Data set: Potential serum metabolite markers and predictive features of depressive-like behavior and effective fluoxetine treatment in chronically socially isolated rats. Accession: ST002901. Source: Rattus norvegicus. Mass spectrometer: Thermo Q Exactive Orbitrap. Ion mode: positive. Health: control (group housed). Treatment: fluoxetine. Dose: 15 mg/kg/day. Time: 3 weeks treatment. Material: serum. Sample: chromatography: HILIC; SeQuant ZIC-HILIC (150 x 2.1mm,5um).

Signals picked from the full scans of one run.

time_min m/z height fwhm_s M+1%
6.62 514.282 6.8e4 13 -
6.62 225.048 6.3e4 20 -
6.62 130.061 6.2e4 57 -
6.62 296.125 5.9e4 23 -
6.62 224.065 4.9e4 17 -
6.62 179.025 3.8e4 27 -
6.62 257.112 3.8e4 30 -
6.62 126.034 3.7e4 30 -
6.62 116.062 3.6e4 23 -
6.62 141.958 3.6e4 20 -
6.62 227.083 2.8e4 37 -
6.68 84.057 9.9e5 34 -
6.68 116.070 8.3e5 184 6
6.68 224.095 7.3e5 13 -
6.68 213.123 5.4e5 20 13
6.68 166.053 4.5e5 13 -
6.68 200.164 4.4e5 27 17
6.68 456.331 3.8e5 13 -
6.68 130.122 3.0e5 10 -
6.68 213.982 1.8e5 30 -
6.68 176.113 1.6e5 23 -
6.68 435.205 1.3e5 17 43
6.68 83.051 1.3e5 47 -
6.68 172.956 1.1e5 23 -
6.68 83.080 1.1e5 37 -
6.68 206.045 1.0e5 13 -
6.68 83.039 7.4e4 17 -
6.68 153.028 6.2e4 13 -
6.68 199.975 6.1e4 17 -
6.68 215.979 5.8e4 17 -
6.68 809.578 5.0e4 17 -
6.68 148.060 4.5e4 27 -
6.68 117.070 4.0e4 30 -
6.68 226.012 3.8e4 37 -
6.68 174.953 3.1e4 27 -
6.68 232.154 3.0e4 23 -
6.68 121.039 2.9e4 20 -
6.68 157.006 2.7e4 54 -
6.68 216.068 2.7e4 30 -
6.68 124.088 2.3e4 40 -
6.68 137.987 2.1e4 34 -
6.68 137.998 2.1e4 61 -
6.73 218.113 1.2e6 13 8
6.73 201.087 7.5e5 13 11
6.73 184.063 6.5e5 13 -
6.73 159.076 5.9e5 13 -
6.73 188.128 1.9e5 27 -
6.73 130.050 1.5e5 20 -
6.73 321.126 1.3e5 10 -
6.73 114.055 9.6e4 20 -
6.73 113.071 8.3e4 13 -
6.73 76.039 5.7e4 113 -
6.73 139.111 2.9e4 54 -
6.73 101.072 2.3e4 51 -
6.79 286.200 4.3e5 13 -
6.79 216.159 2.3e5 13 -
6.79 88.112 1.4e5 40 -
6.79 827.588 1.2e5 13 -
6.79 271.092 1.2e5 17 -
6.79 201.990 4.3e4 67 -
6.79 810.559 4.1e4 13 -
6.79 229.118 3.1e4 24 -
6.79 150.058 2.9e4 74 -
6.79 119.060 2.8e4 37 -
6.79 138.055 2.2e4 17 -
6.84 144.982 1.3e6 61 -
6.84 776.556 6.5e5 10 48
6.84 302.214 5.8e5 13 -
6.84 774.541 3.3e5 10 -
6.84 458.177 3.2e5 13 -
6.84 804.589 2.3e5 10 46
6.84 274.200 2.3e5 13 -
6.84 806.604 1.9e5 10 50
6.84 409.178 1.4e5 17 -
6.84 84.066 1.3e5 67 -
6.84 83.040 1.2e5 44 -
6.84 272.185 1.2e5 20 -
6.84 186.148 1.1e5 13 -
6.84 152.070 8.6e4 27 -
6.84 384.346 7.3e4 67 -
6.84 131.089 4.2e4 47 -
6.84 786.560 3.4e4 27 -
6.84 808.546 3.2e4 24 -
6.84 105.044 3.1e4 83 -
6.90 750.541 1.4e6 14 48
6.90 302.304 1.1e6 14 -
6.90 724.526 9.0e5 10 42
6.90 780.588 6.3e5 14 52
6.90 748.526 5.7e5 14 54
6.90 300.198 4.3e5 10 -
6.90 778.572 3.7e5 17 -
6.90 808.618 1.3e5 20 -
6.90 83.052 9.9e4 40 -
6.96 83.058 1.0e6 40 -
6.96 887.561 5.5e5 17 56
6.96 340.102 5.4e5 17 16
6.96 286.152 3.6e5 17 -
6.96 262.128 3.0e5 14 -
6.96 516.298 3.0e5 14 -
6.96 890.573 1.6e5 17 -
6.96 83.069 1.4e5 47 -
6.96 498.287 1.4e5 14 -
6.96 83.080 1.3e5 34 -
6.96 792.552 1.3e5 20 57
6.96 160.096 1.1e5 20 -
6.96 244.117 7.9e4 14 -
6.96 216.123 5.6e4 34 -
6.96 824.613 4.4e4 20 -
7.01 876.557 1.0e6 14 55
7.01 740.521 7.7e5 14 41
7.01 599.502 4.8e5 14 40
7.01 258.169 3.8e5 20 11
7.01 766.536 3.4e5 17 43
7.01 782.602 3.1e5 17 37
7.01 859.530 2.1e5 17 57
7.01 764.520 2.0e5 20 -
7.01 754.535 8.3e4 10 -
7.01 794.566 8.1e4 24 -
7.01 303.231 8.0e4 20 -
7.01 613.518 6.9e4 14 -
7.01 87.055 3.5e4 63 -
7.01 164.070 3.1e4 14 -
7.07 302.195 9.3e5 14 -
7.07 880.588 7.3e5 17 42
7.07 754.570 6.5e5 17 40
7.07 742.535 5.9e5 10 49
7.07 885.546 5.8e5 17 47
7.07 603.533 3.8e5 17 40
7.07 726.540 3.8e5 14 -
7.07 625.517 1.9e5 24 48
7.07 702.541 1.8e5 13 -
7.07 728.556 1.8e5 14 -
7.07 601.518 1.5e5 17 48
7.07 863.562 1.4e5 17 58
7.07 784.545 8.8e4 27 -
7.07 810.634 8.4e4 14 -
7.07 242.094 7.6e4 10 -
7.07 722.510 7.0e4 10 -
7.07 820.581 3.9e4 24 -
7.13 852.557 9.2e5 13 43
7.13 575.502 4.4e5 13 36
7.13 442.351 2.8e5 13 26
7.13 857.515 2.6e5 13 -
7.13 835.530 2.4e5 13 39
7.13 444.368 2.1e5 17 38
7.13 796.583 1.9e5 17 53
7.13 730.572 1.8e5 13 54
7.13 758.602 1.3e5 20 54
7.13 325.175 4.9e4 26 -
7.13 738.504 4.9e4 13 -
7.13 369.352 4.4e4 86 -
7.13 782.530 3.6e4 27 -
7.18 74.096 1.4e6 23 6
7.18 84.058 1.0e6 20 -
7.18 192.159 7.8e5 23 9
7.18 134.081 2.1e5 13 -
7.18 83.080 1.2e5 43 -
7.18 704.555 1.1e5 13 -
7.18 414.320 9.4e4 13 -
7.18 61.041 5.8e4 90 -
7.18 83.034 2.6e4 17 -
7.24 416.336 2.6e5 13 -
7.24 386.289 2.5e5 16 -
7.24 198.148 2.0e5 13 -
7.24 146.117 1.7e5 16 -
7.24 330.226 1.4e5 17 -
7.24 292.157 1.4e5 13 -
7.24 87.091 1.2e5 13 -
7.24 772.580 9.9e4 20 -
7.24 274.164 8.5e4 20 -
7.24 130.065 7.6e4 16 -
7.24 465.204 7.2e4 17 -
7.24 345.274 4.1e4 16 -
7.24 256.175 2.8e4 30 -
7.29 84.057 1.3e6 20 -
7.29 266.138 1.3e6 13 30
7.29 267.115 7.8e5 13 -
7.29 99.080 6.2e5 10 -
7.29 318.124 5.1e5 16 -
7.29 342.336 5.0e5 40 -
7.29 401.202 4.7e5 13 -
7.29 202.143 3.7e5 13 -
7.29 366.336 3.4e5 43 27
7.29 370.367 2.4e5 43 30
7.29 154.061 1.7e5 13 -
7.29 192.068 1.4e5 13 -
7.29 276.195 1.4e5 13 -
7.29 109.521 1.3e5 43 -
7.29 83.068 1.3e5 16 -
7.29 146.060 1.3e5 23 -
7.29 294.100 1.2e5 13 -
7.29 368.351 1.1e5 40 -
7.29 883.529 1.1e5 20 62
7.29 200.164 1.1e5 13 -
7.29 222.148 1.0e5 16 -
7.29 83.075 5.4e4 40 -
7.29 298.346 5.0e4 67 -
7.29 178.122 4.7e4 59 -
7.29 338.341 4.6e4 83 -
7.29 189.080 4.1e4 36 -
7.29 326.377 4.0e4 50 -
7.29 294.227 3.6e4 77 -
7.29 112.018 2.8e4 46 -
7.35 244.154 1.4e6 13 -
7.35 174.123 1.3e6 16 6
7.35 280.154 1.0e6 10 -
7.35 130.159 5.1e5 66 -
7.35 328.211 2.1e5 13 -
7.35 388.305 2.1e5 13 -
7.35 284.330 1.4e5 124 -
7.35 390.335 1.3e5 43 31
7.35 299.138 1.2e5 26 -
7.35 771.569 1.0e5 27 -
7.35 110.521 7.3e4 50 -
7.35 170.081 6.9e4 20 -
7.35 138.091 6.2e4 63 -
7.35 180.102 6.1e4 76 -
7.35 239.148 5.8e4 30 -
7.35 391.283 4.4e4 83 -
7.35 240.105 4.3e4 33 -
7.35 334.092 4.2e4 29 -
7.35 208.060 3.9e4 39 -
7.35 402.357 2.7e4 43 -
7.40 245.185 1.4e6 13 -
7.40 84.081 1.3e6 60 6
7.40 88.075 8.3e5 30 -
7.40 88.039 6.0e5 73 -
7.40 186.148 4.9e5 13 -
7.40 84.044 3.2e5 113 -
7.40 166.053 3.1e5 10 -
7.40 123.085 3.0e5 73 -
7.40 364.138 2.8e5 13 -
7.40 70.065 2.6e5 46 -
7.40 174.112 2.6e5 16 -
7.40 356.133 1.2e5 16 -
7.40 228.195 1.1e5 117 -
7.40 368.424 8.5e4 73 -
7.40 145.049 8.0e4 107 -
7.40 506.322 7.6e4 10 -
7.40 201.991 7.5e4 23 -
7.40 168.138 7.3e4 23 -
7.40 71.049 6.7e4 26 -
7.40 172.956 4.9e4 23 -
7.40 182.009 4.2e4 70 -
7.40 230.211 3.8e4 33 -
7.40 60.081 3.6e4 23 -
7.40 181.059 3.5e4 26 -
7.40 148.042 3.3e4 23 -
7.40 140.068 2.6e4 39 -
7.40 144.138 2.4e4 33 -
7.45 144.982 1.4e6 36 6
7.45 173.092 1.3e6 26 7
7.45 110.020 1.1e6 86 -
7.45 118.122 5.1e5 23 -
7.45 316.211 2.3e5 13 -
7.45 195.122 2.1e5 36 -
7.45 360.273 1.7e5 13 -
7.45 181.988 1.5e5 36 -
7.45 85.028 1.3e5 20 -
7.45 170.117 1.2e5 39 -
7.45 833.513 9.9e4 26 -
7.45 213.982 7.6e4 26 -
7.45 254.136 6.7e4 20 -
7.45 109.022 6.5e4 56 -
7.45 125.107 6.2e4 63 -
7.45 251.184 5.9e4 29 -
7.45 168.123 5.8e4 29 -
7.45 135.091 5.8e4 13 -
7.45 186.981 5.5e4 33 -
7.45 533.339 4.9e4 16 -
7.45 123.080 3.8e4 93 -
7.45 139.111 2.9e4 23 -
7.51 812.541 1.1e6 13 -
7.51 233.151 4.7e5 13 -
7.51 85.028 3.3e5 16 -
7.51 174.149 1.9e5 16 -
7.51 134.117 1.4e5 13 -
7.51 125.071 1.3e5 53 -
7.51 83.071 8.4e4 29 -
7.51 840.571 8.4e4 13 -
7.51 89.506 7.6e4 56 -
7.51 287.236 6.6e4 20 -
7.51 815.554 6.1e4 13 -
7.51 133.063 4.2e4 76 -
7.51 153.102 3.9e4 29 -
7.51 199.180 3.7e4 80 -
7.51 303.191 3.1e4 26 -
7.56 356.242 9.5e5 13 -
7.56 476.276 5.0e5 23 24
7.56 459.250 3.8e5 23 22
7.56 414.978 3.1e5 13 -
7.56 335.021 2.8e5 13 -
7.56 788.541 1.7e5 10 34
7.56 194.117 1.5e5 66 -
7.56 69.045 1.5e5 70 -
7.56 99.091 1.2e5 13 -
7.56 790.556 1.0e5 16 -
7.56 441.239 9.1e4 20 -
7.56 258.134 7.4e4 26 -
7.56 226.107 5.8e4 20 -
7.56 214.143 4.0e4 113 -
7.56 115.075 3.8e4 90 -
7.56 326.170 3.7e4 26 -
7.56 285.334 3.4e4 93 -
7.56 71.013 3.1e4 29 -
7.62 319.164 1.2e6 13 -
7.62 184.133 2.8e5 16 -
7.62 332.243 2.4e5 13 -
7.62 435.250 1.8e5 20 28
7.62 190.143 1.7e5 10 -
7.62 156.065 1.1e5 29 -
7.62 220.100 9.1e4 23 -
7.62 162.058 8.8e4 36 -
7.62 356.351 4.9e4 43 -
7.62 148.060 3.6e4 20 -
7.67 176.128 5.6e5 13 -
7.67 200.128 2.4e5 13 -
7.67 98.096 4.1e4 26 -
7.73 204.086 1.2e6 13 -
7.73 222.097 8.5e5 13 -
7.73 186.076 6.1e5 13 -
7.73 128.070 4.7e5 20 -
7.73 138.055 4.1e5 13 -
7.73 144.065 3.9e5 13 -
7.73 156.102 3.5e5 13 -
7.73 244.079 3.0e5 13 -
7.73 311.159 2.0e5 16 -
7.73 257.932 1.8e5 16 -
7.73 168.065 1.1e5 46 -
7.73 201.087 1.1e5 20 -
7.73 417.239 9.3e4 23 -
7.73 127.086 6.6e4 39 -
7.73 132.531 5.6e4 70 -
7.73 100.072 4.7e4 66 -
7.73 124.089 3.9e4 20 -
7.73 217.104 3.8e4 20 -
7.73 98.984 3.5e4 20 -
7.73 96.044 3.4e4 46 -
7.78 101.079 3.7e5 117 -
7.78 73.076 3.2e5 13 -
7.78 188.128 2.9e5 16 -
7.78 83.052 1.6e5 70 -
7.78 119.089 1.1e5 70 -
7.78 111.020 8.4e4 80 -
7.78 172.133 6.6e4 33 -
7.78 212.149 4.3e4 53 -
7.78 85.039 3.7e4 33 -
7.78 555.352 3.3e4 20 -
7.83 367.149 7.8e5 13 20
7.83 490.328 5.1e5 17 -
7.83 399.357 5.0e5 10 -
7.83 361.272 2.1e5 34 -
7.83 158.117 1.6e5 23 -
7.83 492.344 1.2e5 23 -
7.83 83.080 1.2e5 49 -
7.83 156.072 6.4e4 49 -
7.89 263.095 7.2e5 13 -
7.89 304.211 6.7e5 13 -
7.89 64.016 3.1e5 76 -
7.89 180.021 3.0e5 27 -
7.89 186.058 2.6e5 13 -
7.89 162.055 2.0e5 17 -
7.89 110.521 1.2e5 26 -
7.89 141.958 9.2e4 30 -
7.89 106.052 7.8e4 33 -
7.89 328.320 7.6e4 23 -
7.89 183.010 7.4e4 30 -
7.89 142.086 6.6e4 23 -
7.89 122.060 3.8e4 46 -
7.95 144.101 1.4e6 13 -
7.95 85.028 1.4e6 10 -
7.95 526.291 1.1e6 13 -
7.95 102.066 9.4e5 157 -
7.95 159.065 8.1e5 13 -
7.95 528.307 3.9e5 13 -
7.95 101.071 3.7e5 100 -
7.95 530.323 3.4e5 17 -
7.95 143.118 3.3e5 13 -
7.95 126.055 2.8e5 17 -
7.95 566.435 2.1e5 10 -
7.95 337.273 2.0e5 30 -
7.95 339.288 1.9e5 23 -
7.95 196.016 1.6e5 30 -
7.95 184.985 1.6e5 34 -
7.95 131.533 1.4e5 69 -
7.95 180.989 1.3e5 30 -
7.95 124.039 1.2e5 110 -
7.95 120.055 1.1e5 254 -
7.95 205.017 9.0e4 30 -
7.95 162.112 9.0e4 27 -
7.95 158.096 7.7e4 50 -
7.95 157.006 7.2e4 23 -
7.95 146.081 6.6e4 37 -
7.95 136.075 4.6e4 53 -
7.95 113.963 4.1e4 36 -
8.00 583.322 1.1e6 10 28
8.00 601.333 1.0e6 10 40
8.00 341.304 8.0e5 17 22
8.00 267.169 5.1e5 13 -
8.00 240.231 4.5e5 13 -
